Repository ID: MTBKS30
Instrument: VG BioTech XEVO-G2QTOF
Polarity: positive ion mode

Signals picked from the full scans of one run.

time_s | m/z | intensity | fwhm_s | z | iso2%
74 | 437.974 | 9.5e2 | 3 | - | -
74 | 335.983 | 3.4e2 | 1 | - | -
75 | 335.942 | 9.2e2 | 2 | 1 | -
75 | 130.965 | 4.2e2 | 3 | - | -
75 | 205.952 | 3.6e2 | 1 | - | -
75 | 438.987 | 5.5e2 | 3 | - | -
75 | 394.988 | 3.8e2 | 1 | - | -
75 | 215.015 | 3.5e2 | 1 | - | -
75 | 130.968 | 4.4e2 | 7 | - | -
75 | 130.051 | 4.3e2 | 4 | - | -
75 | 140.006 | 3.4e2 | 5 | - | -
76 | 335.935 | 6.4e2 | 1 | - | -
76 | 438.981 | 6.0e2 | 2 | - | -
76 | 128.951 | 3.9e2 | 7 | - | -
76 | 437.985 | 3.8e2 | 1 | - | -
76 | 113.964 | 3.4e2 | 1 | - | -
77 | 201.956 | 5.6e2 | 4 | - | -
77 | 70.067 | 4.4e2 | 1 | - | -
78 | 100.041 | 7.2e2 | 2 | - | -
78 | 262.090 | 4.8e2 | 0 | - | -
79 | 102.056 | 5.8e2 | 4 | 1 | 33
79 | 348.068 | 8.0e2 | 2 | 1 | -
79 | 158.962 | 5.8e2 | 10 | - | -
79 | 438.989 | 3.7e2 | 1 | - | -
79 | 310.104 | 3.5e2 | 1 | - | -
80 | 264.111 | 4.5e2 | 1 | - | -
80 | 442.155 | 5.3e2 | 2 | - | -
80 | 310.091 | 9.5e2 | 1 | - | -
80 | 263.955 | 6.2e2 | 3 | - | -
80 | 348.074 | 6.7e2 | 1 | - | -
80 | 437.975 | 5.3e2 | 3 | - | -
80 | 393.982 | 7.7e2 | 1 | - | -
80 | 128.950 | 3.5e2 | 2 | - | -
80 | 133.033 | 9.2e2 | 3 | - | -
81 | 148.064 | 4.5e2 | 3 | - | -
81 | 348.068 | 3.9e2 | 2 | - | -
81 | 251.071 | 3.9e2 | 1 | - | -
81 | 263.094 | 3.9e2 | 1 | - | -
81 | 345.131 | 6.3e2 | 2 | 1 | 17
81 | 230.991 | 9.8e2 | 3 | - | -
81 | 226.070 | 9.1e2 | 3 | - | -
81 | 202.951 | 4.8e2 | 3 | - | -
81 | 172.979 | 4.0e2 | 4 | - | -
81 | 130.049 | 4.1e2 | 1 | - | -
81 | 524.183 | 3.6e2 | 1 | - | -
81 | 348.078 | 3.5e2 | 2 | - | -
82 | 158.961 | 5.5e2 | 1 | - | -
82 | 343.118 | 5.4e2 | 1 | - | -
82 | 442.158 | 8.0e2 | 3 | - | -
82 | 523.187 | 7.3e2 | 0 | 1 | -
82 | 263.099 | 3.5e2 | 2 | - | -
82 | 147.031 | 5.2e2 | 1 | - | -
82 | 158.965 | 5.9e2 | 1 | - | -
82 | 343.113 | 4.5e2 | 1 | - | -
83 | 263.954 | 4.4e2 | 1 | - | -
83 | 393.987 | 4.0e2 | 1 | - | -
83 | 305.967 | 4.0e2 | 2 | - | -
83 | 345.125 | 4.0e2 | 2 | - | -
84 | 437.971 | 6.7e2 | 2 | - | -
84 | 180.050 | 3.6e2 | 3 | - | -
84 | 437.976 | 5.3e2 | 1 | - | -
84 | 347.148 | 3.6e2 | 1 | - | -
84 | 202.956 | 4.1e2 | 1 | - | -
84 | 393.987 | 8.9e2 | 2 | - | -
85 | 335.944 | 8.5e2 | 1 | - | -
85 | 175.026 | 4.8e2 | 1 | - | -
85 | 130.052 | 4.0e2 | 2 | - | -
85 | 233.985 | 3.4e2 | 2 | - | -
85 | 251.073 | 4.3e2 | 1 | - | -
85 | 347.141 | 4.6e2 | 1 | - | -
85 | 201.955 | 3.9e2 | 1 | - | -
86 | 175.024 | 4.3e2 | 1 | - | -
86 | 382.020 | 3.6e2 | 1 | - | -
86 | 201.958 | 4.2e2 | 2 | - | -
86 | 158.960 | 4.7e2 | 1 | - | -
86 | 437.965 | 3.9e2 | 1 | - | -
86 | 233.065 | 5.4e2 | 1 | - | -
86 | 265.113 | 4.8e2 | 3 | - | -
86 | 233.982 | 3.6e2 | 1 | - | -
86 | 382.015 | 3.8e2 | 1 | - | -
87 | 202.952 | 4.3e2 | 4 | - | -
87 | 142.125 | 6.6e2 | 1 | - | -
87 | 426.014 | 5.3e2 | 1 | - | -
87 | 310.089 | 8.6e2 | 1 | - | -
87 | 247.102 | 4.5e2 | 2 | - | -
87 | 437.970 | 8.6e2 | 2 | 1 | -
87 | 426.003 | 4.0e2 | 1 | - | -
87 | 347.145 | 8.9e2 | 2 | - | -
87 | 162.019 | 3.7e2 | 1 | - | -
88 | 148.059 | 3.6e2 | 1 | - | -
88 | 291.952 | 4.0e2 | 3 | - | -
88 | 215.017 | 3.7e2 | 2 | - | -
88 | 347.156 | 4.2e2 | 1 | - | -
88 | 347.150 | 5.9e2 | 1 | - | -
89 | 438.983 | 7.9e2 | 1 | - | -
89 | 141.962 | 5.9e2 | 1 | - | -
89 | 347.138 | 5.5e2 | 1 | - | -
89 | 247.099 | 3.7e2 | 1 | - | -
89 | 158.960 | 3.6e2 | 1 | - | -
89 | 140.006 | 4.8e2 | 3 | - | -
89 | 148.061 | 4.7e2 | 3 | - | -
89 | 130.051 | 4.3e2 | 2 | - | -
89 | 335.930 | 4.2e2 | 1 | - | -
89 | 247.102 | 5.2e2 | 1 | - | -
89 | 158.963 | 4.7e2 | 1 | - | -
90 | 179.052 | 4.3e2 | 1 | - | -
90 | 335.948 | 4.8e2 | 1 | - | -
90 | 409.021 | 4.5e2 | 2 | - | -
90 | 438.993 | 4.3e2 | 1 | - | -
90 | 215.016 | 4.0e2 | 2 | - | -
91 | 140.006 | 5.9e2 | 3 | - | -
91 | 263.958 | 9.1e2 | 6 | - | -
91 | 84.047 | 8.2e2 | 1 | - | -
91 | 201.956 | 7.0e2 | 3 | - | -
91 | 394.984 | 6.4e2 | 2 | - | -
91 | 394.994 | 3.9e2 | 1 | - | -
91 | 291.955 | 3.7e2 | 1 | - | -
92 | 130.021 | 5.7e2 | 2 | - | -
92 | 335.943 | 9.8e2 | 5 | - | -
92 | 130.970 | 3.4e2 | 1 | - | -
92 | 264.109 | 6.0e2 | 1 | - | -
92 | 130.024 | 4.2e2 | 4 | - | -
93 | 335.942 | 9.6e2 | 4 | - | -
93 | 264.103 | 4.5e2 | 1 | - | -
93 | 130.966 | 4.6e2 | 0 | - | -
93 | 202.956 | 4.1e2 | 1 | - | -
93 | 394.992 | 3.4e2 | 1 | - | -
93 | 437.963 | 4.1e2 | 1 | - | -
93 | 215.016 | 4.0e2 | 1 | - | -
93 | 438.986 | 6.4e2 | 1 | - | -
94 | 302.061 | 4.2e2 | 2 | - | -
94 | 263.957 | 9.1e2 | 4 | - | -
94 | 202.953 | 6.0e2 | 1 | - | -
94 | 130.050 | 7.8e2 | 9 | - | -
96 | 230.990 | 5.6e2 | 4 | - | -
96 | 147.032 | 5.5e2 | 2 | - | -
96 | 128.954 | 6.0e2 | 1 | - | -
96 | 148.061 | 4.1e2 | 3 | - | -
96 | 141.955 | 3.6e2 | 1 | - | -
96 | 160.109 | 3.6e2 | 0 | - | -
96 | 182.081 | 4.2e2 | 5 | - | -
98 | 147.033 | 4.4e2 | 1 | - | -
98 | 335.944 | 3.8e2 | 1 | - | -
98 | 263.955 | 4.8e2 | 1 | 1 | -
99 | 157.017 | 4.7e2 | 1 | - | -
101 | 141.959 | 7.6e2 | 8 | 1 | -
102 | 202.952 | 7.1e2 | 9 | - | -
102 | 128.951 | 5.4e2 | 6 | - | -
103 | 157.018 | 3.6e2 | 1 | - | -
103 | 148.061 | 4.1e2 | 6 | - | -
104 | 157.015 | 4.6e2 | 1 | - | -
104 | 165.057 | 5.6e2 | 1 | - | -
105 | 190.073 | 3.8e2 | 1 | - | -
105 | 130.970 | 4.5e2 | 1 | - | -
105 | 157.011 | 3.7e2 | 1 | - | -
105 | 128.953 | 4.8e2 | 1 | - | -
106 | 228.124 | 8.6e2 | 1 | - | -
106 | 113.035 | 3.9e2 | 2 | - | -
106 | 132.099 | 3.6e2 | 1 | - | -
106 | 330.061 | 5.1e2 | 1 | - | -
107 | 221.092 | 5.6e2 | 2 | - | -
107 | 289.973 | 4.3e2 | 1 | - | -
107 | 202.957 | 6.2e2 | 1 | - | -
107 | 175.087 | 4.1e2 | 2 | - | -
107 | 130.969 | 3.6e2 | 0 | - | -
107 | 136.076 | 6.2e2 | 2 | - | -
108 | 116.072 | 4.9e2 | 6 | - | -
108 | 138.090 | 5.6e2 | 1 | - | -
108 | 133.105 | 3.5e2 | 1 | - | -
109 | 157.010 | 3.6e2 | 1 | - | -
109 | 130.966 | 6.7e2 | 2 | - | -
109 | 307.581 | 3.9e2 | 1 | - | -
109 | 128.949 | 4.3e2 | 1 | - | -
110 | 157.014 | 3.5e2 | 1 | - | -
111 | 202.952 | 8.1e2 | 4 | - | -
111 | 129.019 | 6.3e2 | 5 | - | -
112 | 139.004 | 4.3e2 | 2 | - | -
112 | 308.089 | 6.7e2 | 2 | - | -
112 | 182.984 | 3.4e2 | 0 | - | -
112 | 133.106 | 7.5e2 | 3 | - | -
113 | 158.004 | 3.6e2 | 1 | - | -
114 | 128.951 | 6.1e2 | 5 | - | -
114 | 202.952 | 8.9e2 | 4 | - | -
115 | 269.108 | 4.1e2 | 1 | - | -
115 | 129.020 | 4.5e2 | 1 | - | -
115 | 141.959 | 6.7e2 | 4 | - | -
116 | 193.075 | 4.0e2 | 1 | - | -
116 | 132.105 | 6.5e2 | 1 | - | -
116 | 202.951 | 8.4e2 | 6 | - | -
117 | 200.131 | 3.7e2 | 1 | - | -
117 | 308.091 | 5.2e2 | 4 | - | -
117 | 426.022 | 3.8e2 | 1 | - | -
117 | 188.091 | 5.0e2 | 3 | - | -
117 | 353.086 | 3.8e2 | 1 | - | -
118 | 325.139 | 6.0e2 | 2 | - | -
118 | 148.061 | 3.8e2 | 1 | - | -
118 | 138.054 | 4.3e2 | 1 | - | -
118 | 268.107 | 4.7e2 | 1 | - | -
119 | 308.089 | 4.5e2 | 1 | - | -
119 | 180.087 | 5.1e2 | 3 | - | -
